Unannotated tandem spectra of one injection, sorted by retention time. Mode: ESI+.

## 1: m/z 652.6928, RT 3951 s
strong (>30%): 652.6939
weak (<5%): 324.3623 340.3566 342.3364 343.3396 352.3934 368.3879 399.4023 616.6764 634.6898 635.6911

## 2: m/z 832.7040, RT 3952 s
strong (>30%): 184.0457
medium (5-30%): 185.0624 186.0782 355.0629
weak (<5%): 814.9740

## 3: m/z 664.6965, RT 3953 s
strong (>30%): 309.2781 337.3097 495.2652 496.2683 552.3311 664.6910
medium (5-30%): 281.2466 352.3932 439.2028 440.2057 551.3277 608.3943 646.6353
weak (<5%): 95.0852 365.3409

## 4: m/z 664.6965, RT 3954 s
strong (>30%): 608.4816
medium (5-30%): 309.3227 337.3533 552.3983 607.6269 646.7799 647.7033
weak (<5%): 551.3709 629.6247

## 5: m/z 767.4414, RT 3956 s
strong (>30%): 375.3802 393.4210 750.4484
medium (5-30%): 339.9849 392.7796 711.6306 748.8566 749.7925

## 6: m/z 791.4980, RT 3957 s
strong (>30%): 417.4617 435.4695 606.6463
medium (5-30%): 321.9515 605.7231 648.7795 649.7313 650.7895 773.0063 773.9973 774.6837
weak (<5%): 184.1045

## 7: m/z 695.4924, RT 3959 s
strong (>30%): 254.0903
medium (5-30%): 639.5546 677.8152
weak (<5%): 676.8258 678.7232

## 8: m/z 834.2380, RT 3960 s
strong (>30%): 149.0446 184.0731 185.0766 221.0840 281.0506 355.0695 356.0702 357.0672
medium (5-30%): 186.0773 222.0849 225.0425 239.0945 282.0514 283.0478 285.0091 299.0611 301.0587 341.0167 343.0146 359.0279 415.0351 417.0343

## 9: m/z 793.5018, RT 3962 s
strong (>30%): 417.4024 418.4728 419.4594 435.4103 436.4637 437.4526 775.6526 776.4841
medium (5-30%): 321.9282 323.0021 324.0757 608.6037 647.7247 652.5485 669.7548 735.8026 737.6588 774.8430
weak (<5%): 184.0344 493.4497 736.6775 774.1815

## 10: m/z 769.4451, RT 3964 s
strong (>30%): 393.4382 628.6771 751.8569 752.5941
medium (5-30%): 340.0358 341.0757 342.1642 394.3714 467.5482 468.5048 496.5452 580.6744 597.6699 657.8582 681.8462 694.8963 709.8001 711.8181 712.7057 713.7487 734.8010 750.8501

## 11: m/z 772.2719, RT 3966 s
strong (>30%): 149.0448 221.0842 225.0428 239.0947 281.0508
medium (5-30%): 147.0656 167.0552 184.0733 207.0323 295.1028 299.0615 355.0698 369.1216
weak (<5%): 209.0114 313.1133

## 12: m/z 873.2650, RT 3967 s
strong (>30%): 184.0328 687.6586 688.7729
medium (5-30%): 185.0012 588.5163 589.5235 599.5099 812.8514 813.9074 836.9241 854.8865 855.9265
weak (<5%): 591.5114 689.7657 740.1345 760.6039 799.8118 814.8607 815.9332 817.3840 827.0344 863.8641

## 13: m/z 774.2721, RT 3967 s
strong (>30%): 149.0446 184.0731 221.0840 225.0426 239.0946 281.0507 299.0613
medium (5-30%): 147.0655 151.0414 167.0552 207.0321 222.0845 223.0806 226.0428 227.0389 241.0910 282.0514 283.0480 300.0615 301.0585 471.3007 605.4102

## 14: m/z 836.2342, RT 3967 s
strong (>30%): 149.0447 184.0732 221.0839 223.0807 281.0504 283.0470 299.0616 301.0587 355.0700 356.0700 357.0672 358.0672
medium (5-30%): 151.0411 222.0837 225.0423 239.0948 282.0508 285.0089 287.0062 343.0151 359.0629 417.0347

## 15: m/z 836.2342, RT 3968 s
strong (>30%): 357.1080 476.4304
medium (5-30%): 281.0996 283.1254 355.1234 356.1413 358.0995 359.1213 361.2778 431.1596 474.4488 505.1557 506.1682 507.1664 651.6250 793.8170 817.9691 818.9231
weak (<5%): 269.1029 282.0966 433.2115 776.7442

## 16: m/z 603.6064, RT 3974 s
strong (>30%): 585.6898
medium (5-30%): 323.3727 337.3419 351.3552 365.3768 379.3886 393.4388 407.3895 421.4458 435.4555 449.4789 463.5122 477.5341 505.7075 519.5405 533.6791 545.6107 547.6165 567.6876
weak (<5%): 309.3352 501.6102 584.8195

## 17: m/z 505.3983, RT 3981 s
strong (>30%): 487.5928 488.4863
medium (5-30%): 109.1032 123.0916 125.1576 137.0398 151.1891 153.1895 193.2021 253.3072 267.2626 295.2810 337.4083 351.3795 361.4359 362.3803 379.4299 393.4532 403.4919 407.4325 435.5120 449.3788

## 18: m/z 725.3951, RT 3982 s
strong (>30%): 333.3864 351.3723 669.6326 707.7560 708.5114
medium (5-30%): 339.9240 364.2769 365.2892 594.7162 613.5197 651.4686 667.7648 668.7020 697.7545 706.7586
weak (<5%): 361.3822 362.4304 543.5388 665.7883 689.8163

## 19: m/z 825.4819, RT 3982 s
strong (>30%): 184.0732 713.4315 769.4938
medium (5-30%): 185.0764 587.2919 643.3540 657.3707
weak (<5%): 124.9999

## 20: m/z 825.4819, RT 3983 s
strong (>30%): 451.4918 769.5824 808.4090
medium (5-30%): 699.4911 807.0245
weak (<5%): 184.0718 713.5476

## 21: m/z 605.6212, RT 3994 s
strong (>30%): 109.1010 605.6287
medium (5-30%): 95.0852 97.1009 107.0853 111.1166 121.1010 123.1167 125.0960 125.1323 135.1167 137.1325 149.1323 163.1479 165.1639 167.1428 191.1797 265.2526 569.6005 587.6108
weak (<5%): 177.1638 179.1794

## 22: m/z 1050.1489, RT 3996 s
strong (>30%): 524.5767 525.5798 526.5829
medium (5-30%): 527.5862
weak (<5%): 268.2998

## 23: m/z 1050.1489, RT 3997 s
strong (>30%): 524.9843 525.6554
medium (5-30%): 526.4120

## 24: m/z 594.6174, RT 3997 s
strong (>30%): 239.2268 267.2795 295.2775 323.3629 576.6598 577.5577
medium (5-30%): 270.3046 272.3202 298.3103 300.3216 328.3592 356.3609 394.4245 422.5049 481.5375 559.6011 575.7204
weak (<5%): 269.3003 367.3024 409.3890 423.5139 480.5306

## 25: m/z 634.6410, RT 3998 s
strong (>30%): 264.2684 265.2716 266.2746
medium (5-30%): 252.2686 253.2720 268.2997 282.2790 283.2824 284.2850
weak (<5%): 254.2751 368.3887 592.6381 616.6306

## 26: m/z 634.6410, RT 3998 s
strong (>30%): 265.2927 616.6727
medium (5-30%): 264.3130 266.2831 604.6730 615.9218
weak (<5%): 282.2894 283.2995 369.4144 617.3689

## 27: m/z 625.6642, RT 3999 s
strong (>30%): 300.3258 356.3885 625.6676
medium (5-30%): 301.3290 357.3915
weak (<5%): 97.1008 111.1166 267.2681 268.2716 296.3313 312.3256 324.3340 325.3373 328.3574 352.3937 368.3884 606.6547 607.6581

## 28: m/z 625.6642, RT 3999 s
strong (>30%): 301.3427 357.4395 606.7742 607.7177
medium (5-30%): 267.3257 268.3034 269.3136 282.3459 324.3742 325.3783

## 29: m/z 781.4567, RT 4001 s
strong (>30%): 389.4130 407.4211
medium (5-30%): 339.9851 763.7150 764.4810

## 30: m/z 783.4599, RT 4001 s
strong (>30%): 389.3977 407.4768 408.4716 409.4261 765.9216 766.5910
medium (5-30%): 340.0063 341.0587 342.0730 390.4511 391.4474 765.0211
weak (<5%): 406.0682 723.5221 726.7890 727.8174 764.0654

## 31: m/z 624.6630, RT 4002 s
strong (>30%): 300.3640 356.4391
medium (5-30%): 267.3131 268.3064 323.3612 324.3603 357.4036 605.7064 606.7073
weak (<5%): 301.3361 338.3694

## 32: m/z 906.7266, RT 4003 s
strong (>30%): 184.0572 765.7576
medium (5-30%): 524.6449 563.6215 564.7098 615.6896 620.6357 723.8134 846.9096 855.8151 871.8756 887.9722 888.9775 889.9360
weak (<5%): 575.5679 577.5550 599.5200 633.7244 729.8058 847.8932 853.9871 870.8513

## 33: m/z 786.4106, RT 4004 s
strong (>30%): 786.4091
medium (5-30%): 184.0748 392.2894 474.3829 699.7534 767.8389 768.8051
weak (<5%): 313.3663 364.1980 390.3132 395.3594 408.4680 409.4471 448.4417 476.4290 645.6519 725.7754 726.7496 727.7911 728.8447 750.8576 769.8068

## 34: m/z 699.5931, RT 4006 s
strong (>30%): 357.3007 429.3347 681.6000
medium (5-30%): 269.3018 375.2731
weak (<5%): 385.3242

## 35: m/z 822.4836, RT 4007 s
strong (>30%): 184.1529 467.4136 495.5353 521.4937 549.5056 577.6181 605.6441 804.9244
medium (5-30%): 523.5891 551.5715 565.8364 633.7661 681.7867 737.9654 762.9034 763.7686 766.9321 778.6686 786.8975 787.8857 803.9579 805.8602

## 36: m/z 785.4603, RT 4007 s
strong (>30%): 409.4710 766.8956 767.8174 768.5941
medium (5-30%): 184.1185 341.1360 342.1519 343.1145 389.4556 390.4681 393.4454 644.7636 727.7896 749.8369
weak (<5%): 309.3768 339.9620 643.8748 725.9274 726.8701 739.8759

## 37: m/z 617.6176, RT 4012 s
strong (>30%): 599.7199
medium (5-30%): 253.2629 267.2670 281.2744 295.2664 309.3124 323.3452 337.3846 351.3363 365.3316 379.3745 393.4217 407.4128 421.4665 435.5346 449.5440 477.4616 533.6108 547.5810 561.7089 571.6693 581.6641

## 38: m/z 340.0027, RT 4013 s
strong (>30%): 340.0042
medium (5-30%): 130.9912 196.9829 276.0423
weak (<5%): 91.0080 104.0160 105.0240 118.9910 121.0188 124.0225 168.9881 216.9893 218.9849 230.0209 263.0110

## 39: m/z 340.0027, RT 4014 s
strong (>30%): 263.1025 276.0916
medium (5-30%): 104.0516 124.0185 131.0949 197.0340 218.9863
weak (<5%): 97.1103 151.1758 254.1555 296.3011 297.3378 309.8324 321.3019

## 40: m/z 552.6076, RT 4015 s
strong (>30%): 284.3278 285.3182 296.3400 300.3366 534.6553 535.5979
medium (5-30%): 272.3286 286.3169 314.3329 496.3162 533.6080

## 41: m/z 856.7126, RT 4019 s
strong (>30%): 184.0130 715.6787
medium (5-30%): 837.8842 838.8862

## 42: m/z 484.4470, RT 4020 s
strong (>30%): 427.4052 428.4561 466.4221

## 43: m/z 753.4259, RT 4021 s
strong (>30%): 361.3503 379.3769 696.6196 697.6113 735.7704 736.4951
medium (5-30%): 339.9692 364.3422 365.3138 389.3843 390.2975 392.3084 393.4238 695.9626 717.7910 734.8135
weak (<5%): 362.3915 612.7233 625.7239 641.6176 707.8687 734.0079

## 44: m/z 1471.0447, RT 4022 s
strong (>30%): 574.4973 589.7543 601.5026 605.6761 713.3147 852.5167 853.4370 854.5050 867.6045 878.7870 880.8198 881.8436 897.7888 945.8419 1102.1333 1114.1561 1116.5959 1416.0537 1453.0836 1453.8042 1457.8177 1459.5699

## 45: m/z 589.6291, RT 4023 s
strong (>30%): 571.6120 589.6347
medium (5-30%): 151.1829 193.2325 268.3040 551.7272 553.6712 572.6274
weak (<5%): 137.0945 165.1033 179.2058 277.2736 337.3934 476.5345 515.5723 531.6519 533.4653 547.4334 570.6808

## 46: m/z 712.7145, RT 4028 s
strong (>30%): 656.5831 694.7631
medium (5-30%): 411.4432 412.3724 413.3834 466.4232 467.4515 494.4883 495.5493 522.6186 523.5247 551.6368 586.6132 600.6167 611.7111 629.6936 654.7727 655.6049 659.7105 677.7462 693.8560 695.6868

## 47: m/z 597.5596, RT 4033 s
strong (>30%): 173.1187 201.1360
medium (5-30%): 145.0729 158.1387 219.1141 243.1790 261.1449 283.2843 285.2294 311.3819 340.3780 341.3964 541.3929 578.6063 579.6115 580.6064
weak (<5%): 159.0347 187.1861 203.2437 284.2732 533.6091 562.6764

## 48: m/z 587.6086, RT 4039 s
strong (>30%): 569.5900 587.6007
medium (5-30%): 167.0921 191.1333 529.5321 551.6256
weak (<5%): 123.1434 149.1686 151.1438 177.1967 233.2654 543.6713 570.5645

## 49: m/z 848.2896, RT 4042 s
strong (>30%): 149.0446 184.0731 221.0840 225.0426
medium (5-30%): 147.0655 185.0765 207.0319 222.0844 223.0804 226.0429 227.0387 239.0945 240.0945 281.0507 282.0511 283.0482 295.1019 297.0990 299.0612 300.0614 301.0582 355.0677

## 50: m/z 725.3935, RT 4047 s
strong (>30%): 351.2993 669.5707 706.7755 707.7695 708.4725
medium (5-30%): 253.9664 333.3355 339.8830 361.3373 362.2510 364.2115 365.2554 453.4146 516.6131 524.6827 613.6018 623.4374 627.6758 667.6707 668.6633 689.7383 697.7918

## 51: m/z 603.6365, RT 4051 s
strong (>30%): 585.6384 603.6279
medium (5-30%): 165.1775 247.2568 265.2813 321.2814 519.5364 529.5385 545.5781 547.5678 561.6053 567.5746 584.6812
weak (<5%): 149.1390 151.1221 179.2329 323.3395 393.2838 421.4882 435.5007 477.5658 586.6348

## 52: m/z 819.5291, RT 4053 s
strong (>30%): 445.4999 463.5280
medium (5-30%): 184.0608 322.0026 462.9055 801.8011 802.5591
weak (<5%): 634.6212

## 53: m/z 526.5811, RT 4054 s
strong (>30%): 268.2998 269.3032 297.3344 526.5827
medium (5-30%): 270.3065 296.3310 298.3376 507.5692 508.5722
weak (<5%): 212.2374 213.2403 272.2946 273.2977 283.3185 300.3258 301.3289 353.3969

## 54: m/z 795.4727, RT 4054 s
strong (>30%): 403.4452 421.4066
medium (5-30%): 339.9606 739.6960 776.8997 777.8305 778.5037
weak (<5%): 184.1632 393.4041 654.6740 738.6682

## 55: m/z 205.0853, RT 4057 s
strong (>30%): 91.9310 121.1005 126.0341 135.1162 135.9235 149.1325 205.0878

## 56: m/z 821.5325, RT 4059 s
strong (>30%): 445.4632 464.5067 803.8488 804.5960
medium (5-30%): 322.1574 323.1252 324.0731 334.3188 365.3730 404.4611 462.7062 466.4113 594.0790 636.6494 751.8596 765.7783 775.9413 802.9568
weak (<5%): 224.2764 307.3528 510.5356 691.9857

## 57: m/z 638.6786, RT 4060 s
strong (>30%): 620.6664 621.6350 638.6730
medium (5-30%): 283.3456 563.7045 577.6375 583.4280 585.6397 592.6151 602.6442 603.7172
weak (<5%): 282.3412 311.3446 314.3409 338.3864 559.5773 562.6284 578.6282 582.5157

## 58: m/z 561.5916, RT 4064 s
strong (>30%): 543.5981
medium (5-30%): 123.0855 137.1093 151.1385 205.0806 223.1731 339.3952 393.4766 439.5099 477.5751 503.6030 525.6663 542.6793 544.5123
weak (<5%): 125.1138 267.3151 351.3426 379.4251 435.5212 449.4682 491.5763 519.6508

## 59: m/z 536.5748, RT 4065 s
strong (>30%): 518.7469 519.7072
medium (5-30%): 281.2682 282.3492 312.3760 326.3566 500.7265 502.9478
weak (<5%): 270.3163 284.2324

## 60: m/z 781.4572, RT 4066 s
strong (>30%): 389.4179 407.4232 763.7712
medium (5-30%): 339.9826 406.7931 724.7877 725.6451 762.6649 764.4860
weak (<5%): 392.2880 393.3687 640.6666 669.5258 745.8495 746.7947 753.7968

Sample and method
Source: Homo sapiens
Instrument: LTQ Orbitrap Velos
Study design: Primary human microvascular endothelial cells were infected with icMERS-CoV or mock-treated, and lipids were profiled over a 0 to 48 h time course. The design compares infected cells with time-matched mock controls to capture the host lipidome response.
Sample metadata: material: primary human microvascular endothelial cells; time: 0 h; extract: MPLEx chloroform phase (lipids); method: lipidomics, positive mode, HSS T3 column, LTQ Orbitrap Velos; treatment: mock infection
Study: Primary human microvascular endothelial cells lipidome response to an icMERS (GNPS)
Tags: omics, lipidomics, MERS-CoV
